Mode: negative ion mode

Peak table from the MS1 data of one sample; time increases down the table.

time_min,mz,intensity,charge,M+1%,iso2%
9.72,134.990,1.6e1,-,-,-
9.72,178.981,1.1e1,-,-,-
9.72,395.241,8.8e0,-,-,-
9.73,162.988,2.1e1,-,-,-
9.73,262.861,1.6e1,-,-,-
9.75,118.996,1.2e1,-,-,-
9.76,168.995,1.2e1,-,-,-
9.78,101.936,1.8e1,-,-,-
9.78,183.017,1.3e1,-,-,-
9.78,137.012,4.1e1,-,-,-
9.78,126.935,7.1e0,-,-,-
9.80,171.933,1.1e1,-,-,-
9.81,187.855,1.3e1,-,-,-
9.83,630.204,9.1e0,-,-,-
9.83,127.942,8.1e0,-,-,-
9.83,144.927,3.6e1,-,-,-
9.84,114.937,1.6e1,-,-,-
9.84,199.857,1.3e1,-,-,-
9.84,469.775,8.3e0,-,-,-
9.84,160.912,7.8e0,-,-,-
9.84,378.790,6.1e0,-,-,-
9.85,486.287,1.1e1,-,-,-
9.87,584.211,1.2e1,-,-,-
9.89,183.020,1.1e1,-,-,-
9.89,119.925,6.1e0,-,-,-
9.89,630.218,6.1e0,-,-,-
9.90,134.898,1.9e1,-,-,-
9.91,206.975,2.6e1,-,-,-
9.91,172.867,1.4e1,-,-,-
9.91,126.930,5.1e0,-,-,-
9.92,101.936,1.4e1,-,-,-
9.92,272.800,1.1e1,-,-,-
9.93,218.873,1.1e1,-,-,-
9.93,178.984,1.1e1,-,-,-
9.94,216.863,1.3e1,-,-,-
9.94,118.997,9.1e0,-,-,-
9.94,199.855,1.6e1,-,-,-
9.94,126.938,8.1e0,-,-,-
9.95,183.017,1.3e1,-,-,-
9.96,129.935,8.9e0,-,-,-
